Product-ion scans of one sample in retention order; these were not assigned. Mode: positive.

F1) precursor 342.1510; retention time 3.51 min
120.0448 <18>, 147.0557 <38>, 224.0862 <14>, 238.0986 <10>, 240.1096 <13>, 252.0768 <44>, 253.0868 <11>, 267.0995 <25>, 268.1080 <57>, 269.1103 <10>, 280.0724 <100>, 281.0738 <15>, 282.1242 <23>, 295.0954 <56>, 296.0998 <19>, 297.1051 <9>, 299.1300 <9>, 310.1197 <47>, 312.0983 <44>, 313.1020 <14>, 327.1214 <37>, 328.1241 <10>

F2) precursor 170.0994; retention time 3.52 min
48.9489 <10>, 70.8961 <9>, 89.0384 <9>, 98.9807 <11>, 115.0533 <34>, 123.9263 <9>, 126.0400 <9>, 127.0543 <12>, 128.0617 <44>, 129.0662 <11>, 135.8775 <8>, 141.0082 <9>, 141.0703 <29>, 150.0477 <13>, 151.0558 <18>, 152.0620 <100>, 152.8166 <10>, 153.0700 <60>, 154.0743 <20>, 155.0662 <12>, 167.0620 <8>, 168.0837 <7>

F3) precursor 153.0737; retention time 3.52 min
47.0243 <51>, 71.9660 <58>, 85.8965 <42>, 105.0489 <69>, 108.0786 <72>, 127.0552 <73>, 136.0748 <60>, 149.0439 <44>, 150.0384 <58>, 150.0463 <42>, 150.0544 <51>, 151.0508 <100>, 153.0716 <96>

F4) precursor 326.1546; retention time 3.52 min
69.9109 <24>, 77.8789 <23>, 120.0843 <37>, 124.0703 <23>, 134.0650 <24>, 136.0261 <28>, 137.0307 <24>, 150.0932 <63>, 180.0524 <34>, 237.7470 <25>, 252.1110 <34>, 255.1123 <28>, 255.1363 <31>, 265.0765 <26>, 266.0883 <38>, 269.1299 <36>, 280.1104 <100>, 281.1095 <32>, 282.1093 <23>, 294.1154 <28>, 295.1236 <30>, 296.1360 <32>

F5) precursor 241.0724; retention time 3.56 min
87.0718 <88>, 130.0668 <100>, 131.0743 <82>, 132.0994 <61>, 138.9923 <59>, 140.0337 <84>, 166.9205 <98>, 172.1133 <71>, 173.9301 <94>, 188.0243 <86>, 196.1167 <84>

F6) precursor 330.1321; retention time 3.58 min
115.0471 <13>, 120.0808 <49>, 121.0857 <23>, 122.0985 <19>, 134.0511 <36>, 136.0747 <28>, 149.0705 <54>, 150.0893 <49>, 150.9304 <13>, 151.0989 <16>, 153.0528 <13>, 166.0296 <26>, 180.0477 <12>, 181.0470 <20>, 182.0637 <100>, 183.0714 <20>, 200.9286 <13>, 252.1165 <13>, 269.1241 <21>, 280.1099 <16>, 297.1446 <23>, 328.1112 <36>

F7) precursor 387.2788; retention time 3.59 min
45.9914 <25>, 51.0101 <24>, 108.0834 <24>, 135.1083 <19>, 137.8777 <19>, 149.0244 <16>, 178.1221 <56>, 180.8804 <17>, 201.8692 <22>, 205.0601 <29>, 205.1314 <100>, 205.8760 <16>, 206.1357 <54>, 214.8764 <25>, 220.8781 <21>, 242.1555 <15>, 263.8774 <20>, 272.0548 <21>, 303.1497 <21>, 310.1164 <23>, 367.9007 <28>, 385.1548 <18>

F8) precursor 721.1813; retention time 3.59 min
135.0760 <21>, 158.9641 <20>, 228.9849 <25>, 230.0402 <15>, 239.0037 <21>, 329.7253 <17>, 357.8765 <20>, 377.0284 <20>, 378.0052 <19>, 391.8189 <26>, 392.0470 <100>, 393.0453 <17>, 394.0467 <100>, 395.0651 <18>, 396.0463 <19>, 443.2194 <22>, 452.9258 <16>, 458.7827 <18>, 532.2526 <16>, 537.3827 <16>, 607.4101 <18>, 668.2687 <19>

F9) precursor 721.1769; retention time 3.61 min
227.9380 <10>, 231.0344 <10>, 232.0429 <9>, 239.0037 <9>, 260.9692 <9>, 262.9504 <14>, 269.9646 <9>, 282.1259 <10>, 288.9800 <10>, 291.9344 <9>, 329.2701 <10>, 334.0741 <12>, 337.9069 <9>, 362.0794 <11>, 363.0192 <10>, 377.2665 <10>, 379.0283 <11>, 392.0506 <100>, 393.0534 <43>, 393.1445 <12>, 394.0461 <80>, 633.3149 <9>

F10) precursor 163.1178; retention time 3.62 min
60.9070 <15>, 93.0466 <9>, 106.0631 <10>, 108.0803 <47>, 110.0054 <9>, 117.0518 <8>, 118.0660 <9>, 119.0738 <8>, 120.0876 <21>, 121.0364 <9>, 121.0884 <46>, 122.0962 <24>, 123.0416 <12>, 127.8294 <12>, 133.8528 <10>, 136.0423 <11>, 136.0769 <50>, 136.9421 <9>, 137.0166 <100>, 137.0819 <10>, 138.0273 <8>, 150.0923 <35>

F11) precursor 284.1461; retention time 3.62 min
53.0384 <26>, 76.9753 <28>, 97.9892 <25>, 121.0977 <34>, 131.0196 <33>, 136.0802 <33>, 150.0881 <29>, 161.0638 <35>, 178.1153 <33>, 185.1209 <33>, 189.0628 <38>, 205.1309 <30>, 208.9258 <25>, 212.0790 <24>, 212.9320 <33>, 214.1098 <41>, 233.0110 <28>, 241.1191 <26>, 242.2330 <47>, 253.9375 <33>, 269.1211 <100>, 269.1606 <26>

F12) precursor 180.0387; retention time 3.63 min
51.9296 <7>, 93.0458 <8>, 98.9847 <10>, 106.0488 <9>, 110.0052 <18>, 116.9743 <10>, 122.0920 <9>, 123.0151 <7>, 127.0992 <10>, 133.0550 <9>, 136.9329 <8>, 137.0164 <50>, 137.0470 <8>, 138.0181 <8>, 139.0112 <9>, 150.0320 <14>, 158.9240 <11>, 164.9465 <7>, 165.0119 <100>, 166.0123 <21>, 167.0072 <10>, 180.0352 <9>

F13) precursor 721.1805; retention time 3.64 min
169.9115 <12>, 243.9895 <10>, 262.9796 <9>, 270.9765 <9>, 271.9761 <13>, 295.0133 <14>, 344.0422 <11>, 351.0458 <9>, 360.0865 <10>, 371.9316 <9>, 377.0099 <14>, 379.0393 <9>, 383.9841 <9>, 392.0475 <100>, 393.0515 <33>, 394.0456 <90>, 395.0573 <15>, 401.4675 <11>, 443.2364 <9>, 445.3129 <13>, 460.9840 <9>, 719.4756 <10>

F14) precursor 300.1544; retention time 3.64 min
105.0714 <21>, 124.1280 <24>, 128.9186 <23>, 140.9940 <28>, 142.0476 <23>, 171.9463 <20>, 177.0678 <19>, 184.0170 <22>, 194.9840 <22>, 209.0898 <24>, 243.1198 <24>, 251.9340 <21>, 258.2853 <31>, 260.9254 <33>, 268.1112 <24>, 269.1030 <56>, 270.1117 <21>, 284.1181 <100>, 285.0520 <22>, 285.1248 <99>, 286.7043 <20>, 288.1349 <21>

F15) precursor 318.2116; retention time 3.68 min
68.9209 <23>, 91.0543 <62>, 92.0589 <22>, 105.0350 <22>, 112.0715 <26>, 114.0935 <62>, 115.0449 <22>, 115.0919 <21>, 117.0703 <56>, 118.0768 <25>, 148.9102 <21>, 149.0593 <82>, 159.1168 <100>, 168.1621 <21>, 197.0877 <18>, 202.1067 <25>, 205.1313 <19>, 215.0164 <26>, 230.9224 <19>, 231.1375 <45>, 272.0612 <23>, 316.1208 <22>

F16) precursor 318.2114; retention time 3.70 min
83.9796 <19>, 91.0552 <91>, 92.0595 <21>, 101.1367 <16>, 105.0333 <30>, 105.0672 <18>, 106.0377 <30>, 106.8577 <15>, 114.0911 <47>, 117.0695 <33>, 149.0600 <96>, 159.1160 <100>, 160.1231 <27>, 169.0200 <18>, 183.0415 <18>, 184.0203 <16>, 205.1341 <18>, 211.0714 <17>, 229.1595 <20>, 231.1387 <38>, 233.1415 <16>, 287.8914 <16>

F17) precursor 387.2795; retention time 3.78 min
123.1233 <17>, 126.9466 <17>, 131.0811 <17>, 137.9361 <27>, 155.0538 <16>, 178.1199 <65>, 194.9478 <16>, 202.1182 <20>, 205.0516 <22>, 205.1297 <100>, 205.1685 <17>, 206.1349 <43>, 218.8684 <21>, 223.1408 <16>, 241.2057 <26>, 256.9117 <17>, 261.9155 <17>, 264.9164 <17>, 276.1142 <24>, 284.0950 <17>, 320.9092 <17>, 324.2192 <17>

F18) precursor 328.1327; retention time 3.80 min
135.9007 <44>, 149.0701 <41>, 150.0588 <44>, 187.1275 <44>, 213.1092 <48>, 224.0783 <72>, 226.0981 <42>, 231.9884 <58>, 237.0820 <42>, 244.0237 <42>, 253.0218 <47>, 269.1182 <48>, 280.1109 <42>, 281.0821 <47>, 285.0572 <42>, 295.9849 <43>, 296.0466 <100>, 296.1022 <47>, 311.0719 <85>, 312.0774 <60>, 316.1565 <50>, 326.0951 <67>

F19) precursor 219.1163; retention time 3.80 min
101.9490 <28>, 112.9667 <28>, 115.0542 <49>, 117.0727 <34>, 118.0704 <23>, 119.0706 <30>, 132.0422 <21>, 134.0967 <100>, 135.0575 <19>, 135.0951 <33>, 163.9701 <23>, 174.9396 <20>, 208.9258 <22>

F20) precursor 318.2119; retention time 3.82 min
91.0557 <100>, 99.8817 <8>, 103.0512 <11>, 105.0361 <21>, 106.0426 <7>, 107.0574 <7>, 114.0915 <79>, 117.0698 <38>, 128.0612 <8>, 149.0601 <22>, 150.0609 <7>, 158.8186 <8>, 159.1168 <83>, 160.1195 <20>, 163.0804 <8>, 187.1166 <10>, 198.9446 <8>, 203.0047 <7>, 231.1366 <26>, 232.1397 <22>, 259.8965 <9>, 318.2108 <10>

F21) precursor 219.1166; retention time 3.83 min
47.9128 <13>, 47.9308 <13>, 59.9339 <12>, 62.0352 <14>, 67.9118 <14>, 104.0497 <14>, 105.0325 <14>, 113.9992 <12>, 115.0527 <48>, 116.0582 <19>, 116.9441 <11>, 117.0711 <25>, 117.9644 <13>, 119.0732 <13>, 123.0857 <15>, 134.0744 <15>, 134.0968 <100>, 158.9866 <9>, 161.9997 <9>, 178.9104 <15>, 190.0657 <11>, 214.9668 <8>

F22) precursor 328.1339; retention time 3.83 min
120.0487 <21>, 120.0826 <20>, 140.0742 <21>, 147.0556 <23>, 224.0912 <27>, 225.0945 <41>, 226.1007 <38>, 253.0850 <29>, 254.0880 <28>, 254.1196 <24>, 268.1039 <29>, 281.0815 <49>, 282.0882 <38>, 285.0692 <27>, 296.0490 <100>, 296.1053 <83>, 297.0424 <37>, 307.2769 <21>, 311.0744 <58>, 312.0770 <26>, 313.1062 <29>, 326.0941 <24>

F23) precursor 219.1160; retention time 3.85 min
60.9645 <7>, 66.9654 <6>, 82.9614 <7>, 91.0516 <9>, 96.9576 <9>, 101.9530 <9>, 104.0491 <19>, 109.1017 <8>, 115.0533 <55>, 116.0540 <10>, 116.9786 <9>, 117.0706 <36>, 118.0725 <7>, 119.0708 <21>, 120.0879 <6>, 134.0974 <100>, 135.1027 <13>, 148.1122 <8>, 174.9842 <7>, 191.0822 <8>, 195.9466 <8>, 201.1120 <7>

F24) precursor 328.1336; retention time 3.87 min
140.0682 <31>, 146.0437 <26>, 147.0540 <39>, 171.1511 <30>, 197.0849 <31>, 224.0484 <31>, 225.0918 <63>, 228.0744 <39>, 253.0831 <41>, 267.0910 <26>, 268.0516 <49>, 268.0966 <33>, 270.0788 <42>, 285.0750 <34>, 296.0458 <64>, 296.0997 <100>, 297.1046 <60>, 298.0490 <25>, 311.0695 <28>, 313.1026 <33>, 326.0960 <53>, 328.1324 <54>

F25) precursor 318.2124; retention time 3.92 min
59.0680 <4>, 71.9575 <3>, 91.0549 <84>, 92.0584 <8>, 105.0340 <24>, 113.0068 <3>, 114.0929 <89>, 115.0565 <7>, 117.0694 <31>, 117.0932 <4>, 118.0737 <7>, 129.0744 <4>, 132.0982 <5>, 134.0393 <4>, 149.0606 <60>, 150.0639 <6>, 159.1179 <100>, 160.1197 <17>, 161.1207 <6>, 205.1313 <8>, 231.1376 <32>, 232.1430 <7>

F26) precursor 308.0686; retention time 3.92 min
53.0601 <23>, 124.0857 <19>, 140.1397 <20>, 141.0671 <41>, 150.0465 <17>, 152.0674 <56>, 153.0700 <23>, 154.0664 <24>, 159.0544 <23>, 159.1523 <19>, 168.0807 <83>, 169.0865 <100>, 174.9631 <17>, 180.9018 <18>, 221.9086 <20>, 230.9405 <19>, 233.9811 <19>, 248.0043 <29>, 249.0139 <26>, 249.9990 <16>, 250.7159 <20>, 292.0499 <17>

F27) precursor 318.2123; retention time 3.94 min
89.9326 <4>, 90.9577 <4>, 91.0553 <75>, 92.0556 <6>, 105.0342 <29>, 105.0730 <8>, 107.8848 <4>, 113.9718 <3>, 114.0921 <71>, 115.0547 <11>, 117.0707 <39>, 118.0721 <4>, 120.0335 <4>, 143.0842 <8>, 149.0598 <53>, 150.0632 <5>, 159.1174 <100>, 160.1214 <16>, 163.0781 <7>, 169.1060 <6>, 231.1384 <29>, 232.1401 <11>

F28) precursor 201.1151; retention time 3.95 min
49.0659 <30>, 104.0476 <100>, 105.0652 <56>, 107.0698 <38>, 116.9743 <28>, 117.9493 <13>, 118.0790 <31>, 143.0146 <30>, 175.9677 <21>

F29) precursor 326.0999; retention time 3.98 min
70.0540 <34>, 117.0905 <43>, 125.0698 <31>, 130.8965 <38>, 136.1026 <34>, 161.0233 <34>, 173.0676 <39>, 192.9520 <38>, 209.2508 <37>, 212.9232 <45>, 222.1310 <35>, 244.1136 <39>, 252.0696 <33>, 267.0975 <44>, 268.0463 <36>, 285.0798 <32>, 296.0487 <85>, 297.0540 <45>, 298.0578 <59>, 311.0731 <100>, 313.0533 <36>, 319.1252 <35>

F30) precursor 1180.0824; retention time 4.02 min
107.9654 <16>, 112.0926 <20>, 128.9501 <20>, 135.0019 <16>, 182.0923 <23>, 259.0567 <100>, 260.0537 <23>, 261.1107 <21>, 278.0820 <17>, 289.1660 <18>, 295.8854 <21>, 471.9576 <18>, 518.8704 <16>, 625.9285 <18>, 773.1028 <16>, 804.5440 <24>, 822.9843 <17>, 827.6385 <18>, 839.3198 <18>, 943.9657 <38>, 944.0024 <37>, 945.0071 <26>

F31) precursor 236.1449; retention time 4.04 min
72.9044 <45>, 107.0925 <36>, 130.9604 <40>, 136.0504 <60>, 138.0554 <36>, 142.1218 <100>, 150.0491 <31>, 161.0562 <51>, 166.0859 <55>, 166.9360 <34>, 194.0762 <23>, 205.1058 <42>, 208.1153 <42>

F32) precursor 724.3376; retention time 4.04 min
211.8936 <17>, 224.2631 <19>, 252.1077 <22>, 256.1562 <15>, 280.1152 <21>, 281.1182 <15>, 295.1227 <38>, 308.1401 <91>, 309.1412 <35>, 389.2592 <15>, 396.8390 <15>, 398.1405 <16>, 398.6768 <18>, 413.2651 <16>, 429.1967 <21>, 429.2213 <15>, 430.1913 <33>, 443.2121 <100>, 444.2227 <32>, 445.2210 <17>, 584.7723 <21>, 612.7786 <15>

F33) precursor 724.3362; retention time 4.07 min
116.9830 <12>, 159.1248 <12>, 192.9743 <12>, 238.0172 <12>, 293.1098 <11>, 294.1201 <19>, 295.1280 <53>, 308.1361 <100>, 309.1408 <16>, 310.1481 <13>, 349.0797 <11>, 374.8044 <15>, 377.9087 <13>, 413.1624 <12>, 428.1896 <13>, 429.1894 <15>, 430.2211 <18>, 438.7809 <12>, 443.2028 <36>, 444.2050 <49>, 560.0227 <12>, 706.5986 <12>

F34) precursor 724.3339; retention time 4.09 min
73.0506 <17>, 144.0734 <18>, 151.1531 <19>, 211.0948 <15>, 236.1325 <17>, 260.7541 <18>, 269.7619 <21>, 280.1072 <16>, 294.1184 <16>, 295.1374 <18>, 308.1366 <73>, 309.1429 <31>, 310.1433 <18>, 413.1693 <16>, 429.1965 <36>, 430.1894 <15>, 443.2089 <100>, 444.2134 <18>, 445.2620 <15>, 467.3042 <21>, 478.9929 <15>, 611.0949 <15>

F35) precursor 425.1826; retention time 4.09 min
103.9624 <16>, 109.1059 <14>, 137.0950 <23>, 138.0995 <16>, 152.0770 <17>, 158.9757 <30>, 160.9830 <20>, 168.1386 <100>, 169.0177 <14>, 169.1366 <16>, 173.0835 <14>, 206.0219 <14>, 220.0088 <17>, 224.9134 <15>, 238.9392 <22>, 295.1911 <14>, 307.0470 <18>, 314.9051 <14>, 354.1048 <37>, 355.1096 <24>, 356.0984 <64>, 358.0952 <14>

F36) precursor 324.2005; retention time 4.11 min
82.1063 <12>, 92.1183 <13>, 112.1109 <38>, 112.8442 <13>, 118.9545 <13>, 130.0760 <13>, 152.0605 <21>, 155.9946 <16>, 165.0709 <35>, 166.0761 <30>, 167.0853 <100>, 168.0885 <23>, 169.0621 <12>, 191.0247 <12>, 206.8970 <14>, 247.2429 <14>, 255.1190 <12>, 268.0485 <21>, 296.0453 <34>, 297.0475 <24>, 310.1307 <13>, 311.0658 <22>

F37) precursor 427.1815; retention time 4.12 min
114.9832 <36>, 123.1168 <54>, 137.1018 <100>, 147.0703 <41>, 152.9988 <49>, 168.1384 <50>, 216.1739 <56>, 218.0243 <43>, 220.0037 <47>, 233.0963 <47>, 247.0301 <56>, 257.8889 <43>, 266.1295 <39>, 338.8701 <49>, 354.1083 <76>, 355.1224 <46>, 356.0990 <86>, 356.1090 <41>, 358.0802 <45>, 358.1179 <48>, 399.2456 <49>, 425.2625 <47>

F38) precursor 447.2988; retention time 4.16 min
120.0466 <87>, 124.1146 <59>, 138.9314 <72>, 161.0739 <81>, 190.0822 <56>, 192.7918 <94>, 218.1094 <78>, 230.1127 <65>, 243.0390 <61>, 245.1037 <74>, 295.9403 <63>, 312.0858 <70>, 313.1979 <93>, 339.8671 <100>, 359.2333 <85>, 370.3940 <70>, 384.1361 <57>, 395.9236 <94>, 396.9539 <70>, 404.1237 <57>, 407.7768 <59>, 444.2047 <63>

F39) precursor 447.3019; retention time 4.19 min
205.1228 <69>, 212.9319 <69>, 261.1268 <69>, 264.1264 <71>, 286.0775 <100>, 294.1181 <88>, 322.9516 <47>, 324.8680 <69>, 341.2296 <98>, 360.2410 <78>, 387.1728 <73>, 445.2831 <73>

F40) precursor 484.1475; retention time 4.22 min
71.0772 <17>, 75.9415 <26>, 85.0262 <27>, 120.8722 <37>, 129.9918 <25>, 158.0919 <31>, 162.9560 <35>, 184.0169 <100>, 185.0152 <11>, 186.0134 <26>, 213.9903 <17>, 228.0431 <21>, 232.1277 <31>, 249.9601 <17>, 267.8103 <20>, 282.8784 <25>, 295.9504 <17>, 298.0358 <19>, 321.2228 <21>, 329.0750 <25>, 367.0154 <5>

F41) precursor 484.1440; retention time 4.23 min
100.1152 <55>, 128.9501 <18>, 150.1855 <13>, 183.1035 <14>, 184.0137 <100>, 186.0130 <16>, 190.0134 <24>, 211.0251 <14>, 230.0249 <17>, 230.0521 <17>, 235.0264 <16>, 254.8960 <13>, 271.1821 <9>, 285.7981 <24>, 307.9889 <12>, 338.2433 <19>, 367.0244 <15>, 392.8246 <16>, 395.1118 <14>, 412.0598 <8>, 425.1141 <14>, 482.2516 <17>

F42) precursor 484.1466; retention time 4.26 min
82.8798 <5>, 91.0078 <4>, 95.8573 <4>, 100.1135 <24>, 108.0543 <5>, 147.0676 <4>, 168.9902 <7>, 173.0674 <4>, 183.8016 <4>, 184.0157 <100>, 184.1050 <4>, 185.0181 <6>, 186.0122 <33>, 187.0173 <5>, 202.9251 <4>, 228.0413 <9>, 230.0391 <10>, 293.8892 <4>, 297.8947 <4>, 367.0176 <6>, 369.0222 <6>, 411.0482 <6>

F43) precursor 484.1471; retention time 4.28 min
55.0087 <1>, 58.9426 <1>, 100.1129 <18>, 101.1116 <2>, 140.9974 <2>, 150.1147 <1>, 154.9917 <2>, 160.1455 <2>, 168.9875 <2>, 184.0162 <100>, 185.0178 <8>, 186.0128 <26>, 189.0188 <1>, 228.0417 <9>, 229.0463 <2>, 230.0360 <3>, 286.7443 <1>, 367.0274 <2>, 369.0150 <1>, 401.8658 <2>, 411.0525 <2>, 422.1154 <1>

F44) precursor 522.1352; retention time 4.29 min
115.9989 <16>, 180.0381 <16>, 209.8759 <14>, 221.1146 <18>, 246.9733 <20>, 247.9282 <15>, 252.0758 <18>, 265.0780 <15>, 280.1067 <14>, 281.0805 <14>, 281.1202 <20>, 295.0957 <100>, 296.1064 <50>, 310.1219 <21>, 311.1232 <16>, 329.1975 <18>, 329.7720 <17>, 334.9679 <19>, 346.8405 <14>, 362.8103 <14>, 371.0181 <20>, 390.0445 <15>

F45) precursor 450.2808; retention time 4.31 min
103.9888 <44>, 111.0835 <56>, 137.1005 <51>, 138.0577 <44>, 144.0686 <54>, 145.0757 <42>, 157.0761 <42>, 161.0814 <46>, 164.1473 <45>, 167.1468 <47>, 169.0749 <70>, 171.0943 <100>, 172.1003 <82>, 173.1252 <41>, 195.1479 <64>, 197.0766 <71>, 214.1364 <63>, 215.1274 <45>, 218.1946 <42>, 363.1708 <49>, 378.0633 <53>, 432.2722 <43>

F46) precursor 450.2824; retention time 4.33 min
55.0236 <37>, 107.0884 <36>, 133.1031 <34>, 135.0761 <38>, 144.0672 <46>, 145.0760 <100>, 149.0950 <34>, 149.1330 <73>, 157.0773 <95>, 157.8720 <41>, 160.0425 <34>, 163.0807 <34>, 171.0930 <70>, 197.1011 <50>, 214.1339 <78>, 236.1591 <67>, 240.1175 <48>, 284.7128 <36>, 319.1932 <41>, 334.7245 <37>, 335.0778 <39>, 372.9727 <41>

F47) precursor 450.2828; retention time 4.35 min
107.0876 <20>, 109.1038 <19>, 135.0838 <20>, 144.0684 <15>, 145.0782 <90>, 149.1351 <19>, 156.0691 <13>, 157.0788 <26>, 163.0934 <13>, 169.0767 <14>, 171.0951 <100>, 172.0960 <16>, 177.1325 <13>, 191.1435 <16>, 195.1433 <16>, 197.1106 <18>, 212.0587 <13>, 213.1234 <16>, 214.1339 <81>, 240.1228 <18>, 378.1833 <17>, 379.2097 <15>

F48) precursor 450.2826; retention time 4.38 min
83.0629 <8>, 95.0872 <10>, 109.0990 <16>, 144.0689 <8>, 145.0781 <58>, 147.0941 <8>, 149.1310 <10>, 157.0751 <33>, 158.0822 <12>, 167.1429 <17>, 169.0750 <21>, 171.0921 <62>, 172.0914 <11>, 191.1459 <9>, 195.1346 <26>, 197.1093 <13>, 198.1089 <10>, 212.1252 <8>, 213.1265 <10>, 214.1337 <90>, 376.1978 <8>, 450.2762 <100>

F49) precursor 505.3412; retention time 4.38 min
135.0805 <11>, 159.0969 <7>, 166.1036 <14>, 238.9850 <10>, 241.9974 <14>, 264.8156 <12>, 327.1785 <10>, 374.8809 <8>, 384.9201 <13>, 399.3760 <12>, 401.7501 <10>, 413.2645 <7>, 429.1945 <14>, 430.0484 <11>, 444.1161 <12>, 445.4383 <9>, 466.8217 <7>, 486.2721 <8>, 487.2513 <13>, 502.3920 <8>, 503.3337 <15>, 505.3337 <100>

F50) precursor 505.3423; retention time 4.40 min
145.1025 <80>, 158.9291 <85>, 162.0581 <73>, 164.0709 <96>, 182.0334 <73>, 182.0648 <73>, 254.1947 <85>, 281.8921 <78>, 304.2460 <73>, 325.8592 <100>, 329.1909 <78>, 338.3573 <82>, 344.3326 <95>, 350.8334 <82>, 380.0242 <80>, 410.8130 <80>, 412.0079 <76>, 418.5132 <80>, 429.3024 <73>, 454.4735 <75>, 479.8427 <84>, 483.3762 <100>

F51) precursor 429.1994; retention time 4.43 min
185.0790 <21>, 221.1063 <19>, 252.1080 <23>, 252.2440 <21>, 264.0824 <35>, 266.0996 <19>, 274.0877 <19>, 279.0957 <20>, 280.1144 <27>, 281.1288 <32>, 292.1052 <29>, 293.1058 <20>, 356.1336 <25>, 367.1115 <28>, 371.1408 <22>, 384.1078 <28>, 385.1545 <22>, 397.1730 <19>, 398.1299 <20>, 399.1432 <34>, 413.1581 <25>, 429.1956 <100>

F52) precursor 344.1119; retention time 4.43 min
65.0687 <40>, 109.0167 <49>, 147.0680 <37>, 148.0194 <42>, 150.0346 <77>, 164.0175 <38>, 165.0232 <86>, 176.9064 <67>, 180.0489 <100>, 182.0336 <41>, 182.1007 <37>, 203.1043 <73>, 213.1240 <40>, 233.0570 <32>, 234.1795 <48>, 252.1049 <29>, 253.1108 <34>, 255.1541 <34>, 261.1434 <36>, 267.0981 <41>, 270.0074 <36>, 342.2678 <31>

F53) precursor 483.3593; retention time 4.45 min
100.1111 <100>, 137.1309 <26>, 150.8963 <17>, 152.9545 <17>, 184.0151 <21>, 204.8893 <17>, 233.0719 <20>, 234.9291 <18>, 237.0421 <21>, 251.9940 <15>, 267.0230 <23>, 342.2637 <20>, 350.8855 <20>, 388.2155 <17>, 392.8645 <18>, 420.9474 <22>, 421.7809 <23>, 452.1132 <18>, 455.8747 <14>, 456.1127 <25>, 462.3396 <16>, 477.2086 <17>

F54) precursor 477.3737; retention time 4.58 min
58.9335 <11>, 107.9696 <11>, 174.9947 <17>, 201.2023 <13>, 217.8977 <9>, 219.8322 <6>, 250.1781 <100>, 250.2594 <12>, 251.1296 <10>, 251.1814 <8>, 252.1895 <9>, 252.8539 <7>, 276.9183 <7>, 285.1660 <7>, 298.9642 <8>, 302.9695 <10>, 326.2757 <10>, 373.0914 <6>, 404.0394 <8>, 431.8045 <10>, 443.3030 <9>, 457.3287 <11>

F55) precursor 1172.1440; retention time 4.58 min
107.9716 <24>, 114.8422 <36>, 155.9124 <23>, 249.1741 <28>, 251.1229 <100>, 251.1856 <28>, 252.1306 <30>, 349.1649 <24>, 384.2451 <26>, 558.9065 <25>, 608.7399 <24>, 642.0848 <28>, 643.7097 <32>, 707.3229 <26>, 791.9091 <30>, 796.9577 <23>, 866.0293 <24>, 945.0305 <36>, 947.7306 <26>, 948.9441 <32>, 950.3302 <23>, 1120.6665 <26>

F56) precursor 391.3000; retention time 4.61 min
100.0762 <93>, 115.0578 <35>, 121.0320 <49>, 133.0710 <45>, 149.0235 <100>, 203.0104 <37>, 205.0800 <36>, 212.0384 <34>, 214.0807 <34>, 214.9172 <46>, 215.9835 <50>, 221.0171 <36>, 240.1157 <38>, 251.8580 <53>, 259.1174 <50>, 281.1138 <63>, 284.1519 <49>, 296.1012 <36>, 302.1698 <38>, 314.0648 <48>, 348.9233 <49>, 384.9634 <38>

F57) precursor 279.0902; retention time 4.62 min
64.0723 <17>, 98.9610 <28>, 101.9531 <24>, 110.9682 <22>, 130.9787 <22>, 132.0857 <22>, 145.0297 <78>, 146.0342 <22>, 159.0922 <23>, 161.0513 <20>, 163.0325 <20>, 183.0398 <66>, 190.0439 <22>, 191.0411 <17>, 198.0404 <24>, 200.9288 <18>, 218.0511 <20>, 222.1046 <29>, 238.0536 <27>, 259.0696 <18>, 277.0918 <27>, 279.0876 <100>

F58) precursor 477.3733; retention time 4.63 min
145.9789 <6>, 192.0493 <9>, 195.2287 <10>, 222.0957 <7>, 224.2662 <9>, 225.9952 <6>, 249.1429 <10>, 250.1366 <9>, 250.1768 <100>, 251.1780 <11>, 252.1854 <7>, 260.3172 <5>, 265.1498 <6>, 281.0173 <6>, 281.1174 <10>, 322.8482 <6>, 327.1574 <6>, 343.3546 <10>, 348.8344 <5>, 439.1480 <5>, 442.2984 <8>, 454.1257 <8>

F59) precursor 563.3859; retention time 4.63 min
156.9431 <56>, 163.0325 <66>, 202.1268 <66>, 227.9562 <72>, 230.1007 <66>, 251.1922 <70>, 252.1142 <43>, 256.8831 <70>, 270.8384 <46>, 315.8665 <62>, 318.9478 <56>, 337.0972 <51>, 352.0572 <57>, 369.2498 <64>, 377.4524 <100>, 402.9844 <57>, 407.0338 <43>, 422.8157 <54>, 464.6578 <46>, 530.6930 <62>, 543.8126 <46>, 561.2009 <49>

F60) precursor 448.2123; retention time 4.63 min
100.0808 <18>, 203.9673 <17>, 216.0276 <17>, 222.0660 <22>, 240.1098 <19>, 242.0721 <19>, 262.8828 <18>, 262.9248 <20>, 267.2963 <16>, 274.8591 <15>, 285.0723 <19>, 287.0684 <17>, 296.0570 <37>, 298.7650 <19>, 310.0650 <16>, 311.0765 <32>, 312.0810 <15>, 326.0937 <100>, 326.1430 <16>, 327.0994 <20>, 388.1529 <16>, 422.0835 <15>

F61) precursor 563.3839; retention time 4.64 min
151.0087 <4>, 227.1544 <6>, 232.9381 <4>, 244.2070 <4>, 272.1664 <4>, 293.0985 <4>, 315.8627 <5>, 335.2159 <4>, 349.2097 <5>, 375.8491 <6>, 376.0536 <4>, 377.3322 <4>, 414.8930 <7>, 432.4750 <4>, 476.2653 <5>, 487.3220 <4>, 527.1727 <4>, 550.7356 <4>, 554.4223 <4>, 554.7925 <4>, 556.4861 <4>, 563.3759 <100>

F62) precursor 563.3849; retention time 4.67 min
51.9425 <85>, 110.9765 <71>, 140.9230 <73>, 155.0636 <60>, 171.0860 <61>, 186.0019 <60>, 231.0917 <77>, 250.1835 <100>, 251.8769 <63>, 268.9384 <71>, 284.0780 <64>, 287.0410 <61>, 294.1146 <67>, 335.1720 <75>, 337.2302 <73>, 411.4662 <76>, 442.8756 <67>, 473.4850 <67>, 492.1313 <67>, 522.0940 <72>, 540.6141 <61>, 561.0352 <80>

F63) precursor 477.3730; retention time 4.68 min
61.9599 <12>, 97.0693 <9>, 207.1344 <10>, 235.8724 <8>, 235.9427 <11>, 247.1205 <13>, 249.0923 <8>, 250.1017 <10>, 250.1763 <100>, 251.1823 <32>, 252.0222 <8>, 268.2078 <10>, 271.1591 <8>, 295.1395 <11>, 316.1739 <11>, 326.0997 <10>, 352.3667 <14>, 374.1261 <11>, 400.1681 <12>, 400.4030 <10>, 475.2232 <9>, 475.2636 <10>

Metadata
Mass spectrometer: maXis
Study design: A library of known pharmacologically active compounds was pooled by plate row and analysed by LC-MS/MS to build reference spectra for a spectral library. Each run holds a pool of compounds from one library stock plate, with no biological comparison.
This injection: dose: 10 µM; run type: standard; extract: methanol
Data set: NIH Pharmacologically Active Library
Accession: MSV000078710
